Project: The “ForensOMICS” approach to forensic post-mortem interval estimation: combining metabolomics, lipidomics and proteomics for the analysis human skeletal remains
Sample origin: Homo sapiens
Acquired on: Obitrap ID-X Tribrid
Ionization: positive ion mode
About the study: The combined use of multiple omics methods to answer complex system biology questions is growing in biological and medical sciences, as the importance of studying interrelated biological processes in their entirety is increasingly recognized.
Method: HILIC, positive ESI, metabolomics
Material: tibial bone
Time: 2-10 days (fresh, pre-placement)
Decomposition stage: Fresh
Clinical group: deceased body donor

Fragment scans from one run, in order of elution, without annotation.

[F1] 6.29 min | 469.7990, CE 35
86.9250 305
87.0436 465
89.0592 999
119.0277 348
126.0669 331
133.0854 599
254.0420 307
348.8748 310
431.9858 324

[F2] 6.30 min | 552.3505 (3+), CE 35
173.4550 462
173.4645 999
177.1112 407
199.1246 230
221.1374 168
265.1634 147
268.7506 138
317.7896 135
353.2176 125
535.1924 126
535.4545 387
571.1182 129
658.6612 143
659.2233 117
691.7260 118
872.3245 130
1258.5511 121
1448.5986 124

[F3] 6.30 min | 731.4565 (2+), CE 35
133.0853 686
164.5785 89
165.3164 85
173.4624 999
177.1114 345
199.1241 100
221.1372 274
272.6631 102
307.4238 97
317.4517 108
325.4701 101
343.7600 96
602.2463 120
675.4107 120
731.4599 107
915.1038 128
1019.5255 112
1356.6892 132

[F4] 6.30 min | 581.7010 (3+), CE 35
147.3470 485
147.3556 663
147.3646 677
147.3738 537
147.3813 361
153.5968 394
173.4575 506
173.4648 503
177.1113 967
199.1246 624
221.1375 740
240.4346 378
269.7177 393
282.2784 999
463.0022 402
479.3114 498
537.5308 945
620.6383 407

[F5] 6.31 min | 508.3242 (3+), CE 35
132.1463 108
133.0852 910
155.0982 123
160.5761 104
173.4592 999
177.1112 455
199.1243 176
207.0163 116
207.7579 110
221.1372 322
221.1487 112
339.6813 128
388.6367 114
491.4298 536
528.8268 120
957.3294 146
974.8705 140
1372.5853 130

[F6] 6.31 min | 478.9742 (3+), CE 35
132.3447 84
133.0852 544
173.4591 999
173.4680 230
177.1116 198
199.1237 181
221.1380 165
245.5473 97
280.3546 117
407.9640 125
457.9155 116
647.7919 133
843.5036 125
896.7369 124
1128.5906 147

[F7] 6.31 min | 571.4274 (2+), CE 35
117.0905 84
133.0852 498
135.1548 80
173.4610 999
177.1112 219
177.6125 93
207.3325 88
214.2775 84
221.1376 209
277.4804 82
353.2136 87
534.9337 98
563.4178 101
642.3900 92
770.5167 89
835.2137 107
905.6942 120
1041.7067 91

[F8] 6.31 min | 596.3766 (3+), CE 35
147.3434 262
147.3522 436
147.3606 469
147.3700 282
147.3788 276
173.4605 565
177.1112 888
177.1846 220
214.9282 232
221.1367 291
266.5120 232
274.1286 230
306.4163 226
327.1999 369
385.3676 256
579.4825 999
709.2122 250
908.8523 321

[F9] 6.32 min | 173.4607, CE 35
65.0406 757
67.0539 882
86.1236 999
147.8991 952

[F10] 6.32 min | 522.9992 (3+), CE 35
133.0851 869
162.5343 103
173.4621 999
177.1110 404
199.1248 161
213.1394 96
221.1372 300
229.6513 123
239.4381 113
243.1511 100
265.1627 107
324.1149 102
330.8431 106
353.2184 115
420.4619 114
455.2870 102
1028.1284 115
1088.4651 132

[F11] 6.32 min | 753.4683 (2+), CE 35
133.0852 999
147.3310 231
147.3392 269
147.3495 313
147.3582 551
147.3673 287
173.4559 257
173.4636 410
177.1117 426
221.1367 227
232.0205 222
280.7972 237
505.5968 241
618.6811 229
636.7466 272
747.5992 273
1060.7428 290
1297.0402 260

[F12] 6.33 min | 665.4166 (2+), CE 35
133.0852 919
155.0984 104
173.4592 999
177.1113 348
199.1245 198
209.0207 81
221.1372 251
265.1630 143
303.6258 98
333.4063 82
353.2153 108
507.1226 100
900.5344 101
1004.6058 87
1025.7571 83
1075.6366 105
1128.6752 98
1183.2814 98

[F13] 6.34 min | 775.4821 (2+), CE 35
131.0694 100
133.0851 699
139.6206 73
157.8839 62
166.5339 72
173.4624 999
177.1112 238
199.1242 93
221.1375 125
229.6502 116
315.9040 87
327.7205 78
355.0680 91
400.7805 93
489.0966 80
563.2490 84
767.4699 89
794.5662 83

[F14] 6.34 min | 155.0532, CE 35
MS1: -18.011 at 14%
73.5241 412
86.7634 398
89.4240 463
95.0601 999
105.4332 441

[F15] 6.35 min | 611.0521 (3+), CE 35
173.4625 999
177.1115 187
221.1372 205
243.1505 162
269.2502 95
300.8488 86
359.8228 81
384.6179 82
462.4033 106
475.9055 89
570.7101 193
583.6681 92
590.3663 79
658.0369 88
678.4249 86
769.9108 82
978.2008 84
1128.9165 91

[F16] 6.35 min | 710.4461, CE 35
87.0442 378
89.0598 999
91.8743 141
133.0863 825
134.0887 138
177.1118 247
182.8125 116
233.0645 165
304.8201 149

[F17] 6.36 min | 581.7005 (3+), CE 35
173.4571 999
173.4665 531
177.1115 804
208.4113 155
221.1375 359
221.6387 152
250.0486 170
282.1472 182
301.4257 179
309.1890 201
326.5504 163
339.1661 210
396.2013 165
494.6419 171
537.5325 207
760.4749 210
927.0163 221
1693.0815 209

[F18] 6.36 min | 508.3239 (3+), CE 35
133.0853 999
173.4550 254
173.4638 903
177.1114 597
199.1244 127
221.1373 325
227.0112 104
243.1524 124
263.2120 106
277.6646 127
296.4461 131
386.4985 117
415.3431 119
491.4289 500
535.0576 124
696.4287 153
811.9910 178
1069.9181 133

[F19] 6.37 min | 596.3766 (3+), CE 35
156.6222 98
173.4632 999
177.1113 498
199.1242 316
221.1377 428
253.0319 107
303.1741 136
303.7898 133
310.9815 113
328.5052 122
431.1599 127
579.4800 283
886.8907 148
892.4426 133
1436.4301 152
1628.3954 150

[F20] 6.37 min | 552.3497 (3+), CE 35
136.0863 140
141.9753 133
141.9881 133
173.4563 999
173.4660 911
177.1112 704
199.1246 504
199.6251 199
221.1375 811
229.6502 354
243.1504 252
283.1735 323
309.1896 208
535.4545 962
826.2524 211
945.4192 240
989.2626 242
1147.8336 238

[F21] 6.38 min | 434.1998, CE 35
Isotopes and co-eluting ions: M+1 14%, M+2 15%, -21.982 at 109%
73.9499 36
89.0591 48
92.9481 37
238.2189 38
389.1777 53
434.1999 999

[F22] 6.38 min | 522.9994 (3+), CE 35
133.0853 999
173.4603 922
177.1114 680
193.2483 125
199.1247 196
221.1377 235
243.1510 238
265.1632 175
291.6453 142
292.2677 133
295.6917 125
366.1499 148
370.4982 130
409.4904 146
857.9691 146
1225.4027 128
1302.5818 179
1439.8445 141

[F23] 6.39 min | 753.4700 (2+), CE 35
133.0852 795
173.4601 999
177.1110 343
181.3031 71
197.9270 63
213.3297 61
221.1373 237
232.9000 64
241.6869 66
264.9380 73
265.1649 77
293.2888 69
338.0205 74
350.8095 71
389.6058 72
568.8066 78
973.9943 72
1298.1776 91

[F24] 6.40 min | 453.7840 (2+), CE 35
173.4595 999
252.8173 192
291.8039 278
308.8067 381
318.7910 888
319.7984 183
322.7871 205
336.8016 588
340.7986 304
363.7881 531
381.8004 388
395.3632 270
408.7870 617
412.7838 249
426.7982 254
430.7922 300
471.7958 304
489.8033 194

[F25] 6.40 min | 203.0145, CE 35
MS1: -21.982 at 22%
62.9813 399
84.0804 637
84.0833 272
87.9765 999
105.0030 954
133.9970 274
142.9819 572
203.0143 512

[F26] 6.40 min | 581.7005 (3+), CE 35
173.4608 999
177.1114 443
199.1241 169
200.8997 104
212.1550 92
221.1374 154
232.8979 99
243.1504 130
243.6523 124
265.1628 127
275.1263 94
282.2782 170
308.8350 90
534.0607 106
537.5308 117
553.1365 102
574.6254 105
1355.1981 108

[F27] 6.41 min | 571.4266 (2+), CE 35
133.0852 779
166.5461 140
173.4582 999
177.1113 395
190.6504 123
191.7163 120
192.5684 136
221.1374 242
233.1881 121
234.8329 132
237.3907 127
307.1192 132
384.0940 156
563.4141 167
629.1287 136
905.6913 177
925.6613 152
945.2241 159

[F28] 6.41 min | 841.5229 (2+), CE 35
147.3476 549
147.3561 684
147.3654 906
147.3737 567
167.0638 362
173.4599 999
177.1114 704
199.1241 407
216.6357 397
342.4850 513
492.0779 459
495.6645 422
705.7334 549
706.1656 438
835.3188 464
1111.6802 497
1180.7179 506
1292.0664 511

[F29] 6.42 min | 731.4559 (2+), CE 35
131.0699 90
133.0852 961
135.4615 87
143.6847 78
173.4606 999
177.1112 491
199.1248 162
203.2820 76
207.1419 88
221.1377 234
278.0073 79
298.1012 81
306.4388 112
340.8277 82
532.8782 96
731.4635 117
1159.3916 102
1410.8865 105

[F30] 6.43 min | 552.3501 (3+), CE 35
142.7578 132
148.5857 130
173.4551 490
173.4646 999
177.1113 958
185.5637 150
199.1243 312
204.5323 137
207.6372 208
218.8404 156
219.8758 145
221.1376 729
283.1738 222
407.0574 182
489.0814 184
535.4534 575
803.1537 168

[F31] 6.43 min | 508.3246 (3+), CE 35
133.0851 999
147.3440 208
147.3530 177
147.3613 242
170.1431 133
173.4592 189
177.1111 551
199.1244 167
221.1374 261
243.1505 227
346.7290 139
412.0256 157
458.2931 132
491.4287 553
679.4067 203
680.4861 138
1085.2323 159
1313.4821 176

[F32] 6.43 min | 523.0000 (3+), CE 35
131.0697 97
133.0852 999
173.4583 996
173.4674 185
177.1114 358
199.1242 112
221.1375 245
276.2210 123
283.1742 108
334.4949 99
425.1433 99
524.9789 111
679.4025 105
823.1747 109
966.4013 106
1321.2375 120
1433.2256 115
1519.5773 121

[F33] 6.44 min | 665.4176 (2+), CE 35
133.0852 999
155.0977 114
171.5498 92
173.4627 974
177.1114 559
199.1246 229
208.4666 98
221.1374 301
229.6493 115
288.4645 116
309.1881 121
330.1271 99
353.2153 147
403.2497 101
460.8546 97
781.9216 109
1045.2089 112
1092.6630 144

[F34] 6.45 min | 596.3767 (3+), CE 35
146.0929 358
147.3393 361
147.3465 544
147.3555 713
147.3640 474
147.3723 484
173.4634 560
177.1113 999
199.1245 583
221.1377 461
298.5086 359
377.6815 342
579.4814 870
628.3611 341
853.3406 382
855.5078 381
1308.9835 373
1526.1747 344

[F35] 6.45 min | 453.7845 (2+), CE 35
173.4595 999
226.8921 115
296.8075 104
308.8061 127
318.7913 261
336.8018 374
340.7982 313
358.8083 95
359.8180 200
363.7893 132
363.8145 138
381.7998 534
395.3641 112
404.8164 250
426.7975 331
430.7935 274
471.7956 141
489.8043 159

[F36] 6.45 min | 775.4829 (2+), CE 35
130.8052 56
133.0853 384
135.9106 46
143.5574 68
166.0957 59
173.4615 999
175.0960 69
177.1114 239
179.9303 61
190.4693 78
192.1708 64
221.1367 154
260.1448 72
359.0251 65
392.0093 87
648.2186 81
1136.6852 97
1350.9786 81

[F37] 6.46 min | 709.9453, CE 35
87.0442 238
89.0598 999
90.0631 78
117.0912 56
133.0863 489
155.0990 75
177.1125 263
199.1251 77
221.1387 135
250.9618 44
315.0394 42
320.1669 47
363.8087 46
495.2681 68
496.2701 51
496.7019 46
608.3923 47
664.4556 74

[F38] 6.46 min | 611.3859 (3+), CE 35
173.4557 755
173.4652 999
177.1114 312
207.6191 122
221.1371 175
231.3723 139
231.3850 136
239.1487 146
312.6508 125
336.0555 132
442.7349 170
501.4591 141
502.2693 131
566.5607 170
570.7114 190
588.7209 162
703.2684 185
1535.4276 169

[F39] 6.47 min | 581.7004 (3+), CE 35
146.0927 149
173.4629 999
177.1113 494
199.1244 332
221.1373 393
229.9719 116
238.8440 117
243.1502 141
327.2001 147
537.5339 290
872.5356 178
908.0604 124
1205.3977 175
1396.1154 130
1616.1671 163

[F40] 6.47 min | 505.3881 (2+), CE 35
133.0851 999
147.3422 216
147.3500 333
147.3596 460
147.3685 297
147.3778 254
159.4574 199
162.3336 207
173.4636 382
177.1112 862
221.1370 236
267.4256 278
341.3397 271
348.1369 211
362.2215 578
397.5086 218
480.8291 228
594.3287 251

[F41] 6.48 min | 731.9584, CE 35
87.0442 258
89.0598 999
113.0559 65
119.0069 71
133.0863 765
175.0973 73
177.1126 262
221.1386 133
243.1523 105
266.0193 78
722.4625 77

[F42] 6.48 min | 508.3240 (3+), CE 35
133.0852 999
173.4580 828
173.4671 181
177.1112 625
199.1242 164
221.1373 170
243.1505 125
251.6636 116
280.8063 118
351.3725 122
434.5442 121
491.4289 403
565.4620 122
613.2427 126
696.4378 149
779.5861 117
828.5286 120
1180.9866 135

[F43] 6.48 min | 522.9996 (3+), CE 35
133.0851 999
134.0886 117
173.4590 550
177.1111 440
199.1245 267
221.1376 355
221.6398 111
228.1330 110
287.4276 112
574.8627 115
590.3782 128
641.1758 110
648.5469 129
796.2426 112
872.5283 137
916.8909 123
1118.5239 109
1249.3793 124

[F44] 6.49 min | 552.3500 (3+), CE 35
147.3399 203
147.3578 454
147.3674 269
147.3760 242
173.4598 436
177.1111 999
199.1244 383
202.4175 167
221.1374 364
229.6499 186
243.6524 260
273.6772 204
286.3599 181
535.4554 658
774.4832 188
1153.6676 191
1167.3796 197
1424.7542 181

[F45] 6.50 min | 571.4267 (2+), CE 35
133.0851 999
147.3342 153
147.3441 181
147.3539 298
147.3636 262
147.3845 162
163.0493 159
173.4617 430
177.1108 228
199.1237 183
386.6225 191
619.1439 186
631.7057 196
741.4667 176
788.2108 171
788.5352 199
853.5212 209
866.6130 168

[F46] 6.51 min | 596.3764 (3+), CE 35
146.5379 198
147.3467 330
147.3560 363
147.3642 423
147.3733 282
147.3818 221
173.4630 380
177.1112 999
197.6348 207
199.1240 467
202.2016 222
221.1372 644
284.3854 206
365.9272 194
459.7569 203
579.4797 711
631.8246 223
742.2836 225

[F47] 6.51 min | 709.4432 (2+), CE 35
131.0699 91
133.0852 667
165.6422 70
173.4588 999
177.1110 304
198.5172 80
199.1240 99
205.5706 78
207.7061 79
221.1374 158
239.4552 81
281.7635 113
422.9357 90
495.2672 99
496.2682 136
664.4556 237
729.3265 90
916.9285 100

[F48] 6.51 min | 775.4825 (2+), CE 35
133.0852 999
136.5887 85
173.4558 254
173.4647 224
177.1115 461
187.1153 129
221.1373 284
228.6390 106
238.3614 113
383.4091 115
386.1445 124
633.4984 116
690.5555 120
723.1703 119
937.2115 145

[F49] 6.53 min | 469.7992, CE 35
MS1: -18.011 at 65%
68.9007 335
89.0591 999
114.8846 322
133.0852 819
215.2614 364
249.1318 388

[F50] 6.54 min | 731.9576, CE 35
87.0443 282
89.0598 999
133.0862 660
177.1126 248
316.8664 66
319.7586 81
675.7805 81

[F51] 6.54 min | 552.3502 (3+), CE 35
173.4546 250
173.4638 999
177.1115 653
199.1245 264
218.1393 139
221.1376 541
221.6380 137
229.6505 137
243.1507 261
251.6639 258
388.2623 158
437.4565 138
535.4545 386
549.4816 140
571.5865 145
604.6563 162
1205.7594 171
1291.0962 168

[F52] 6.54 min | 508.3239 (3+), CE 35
131.0701 97
133.0852 886
173.4601 999
177.1115 441
199.1240 200
221.1375 283
221.6399 121
222.1407 98
236.2285 115
243.1499 135
323.3964 103
325.5529 128
456.8723 106
491.4294 334
645.6534 132
719.8960 115
731.0690 125
838.4141 119

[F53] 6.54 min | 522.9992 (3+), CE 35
133.0853 999
134.0885 143
147.3419 135
147.3508 232
147.3604 340
147.3694 188
147.3789 164
173.4587 251
177.1113 536
199.1243 230
221.1374 390
243.1508 169
265.1631 142
296.1600 146
987.0269 153
1057.3877 142
1245.9642 163
1315.6239 166

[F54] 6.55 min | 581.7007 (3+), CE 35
155.0985 100
173.4606 999
177.1112 377
199.1247 120
207.6377 102
221.1370 218
229.6505 95
243.1507 91
264.3734 83
265.1636 94
267.5022 96
271.7609 82
282.2790 100
283.4921 81
309.1919 98
483.9011 82
537.5335 197
1213.5612 90

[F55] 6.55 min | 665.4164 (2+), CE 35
133.0852 999
147.3422 93
147.3512 136
147.3613 160
173.4584 146
177.1112 496
196.2026 95
199.1244 92
221.1375 423
221.6380 120
229.6504 137
243.1508 117
265.1636 130
353.2145 142
656.9020 98
819.7324 94
917.5679 96
1092.6661 102

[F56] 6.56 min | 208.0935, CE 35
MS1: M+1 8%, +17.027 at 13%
112.8822 14
114.1071 13
136.0611 999
137.0454 16
162.1026 19
206.1740 14

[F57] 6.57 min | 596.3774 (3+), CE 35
162.3584 220
173.4563 422
177.1114 999
199.1244 309
221.1376 346
353.2162 266
385.3643 260
430.6691 244
471.3176 254
579.4819 684
1079.0729 261
1136.6338 261
1472.3901 244

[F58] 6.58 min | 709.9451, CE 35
87.0442 243
89.0565 135
89.0598 999
133.0862 595
177.1039 80
177.1125 285
201.8266 79
221.1392 71
233.2046 65
265.1655 87
350.8845 57
383.8363 57
399.9750 59
496.2723 101
561.2418 59
658.0271 59
661.9264 71
664.4550 114

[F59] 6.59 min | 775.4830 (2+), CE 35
133.0852 999
144.8732 129
146.8313 108
153.4300 123
173.4557 520
173.4653 629
177.1112 418
199.1243 193
221.1367 156
226.4830 126
436.9988 125
554.7913 150
767.4733 177
775.4833 170
1092.6683 170
1458.1740 160
1488.9531 168
1493.5859 188

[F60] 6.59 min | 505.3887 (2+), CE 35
133.0853 999
147.3359 280
147.3464 241
147.3550 452
147.3652 280
147.3754 278
173.4620 444
177.1119 444
221.1372 554
287.5428 241
297.5623 246
362.2219 648
370.7325 357
488.2065 273
547.3308 418
553.2884 239
592.1734 241
848.3118 274
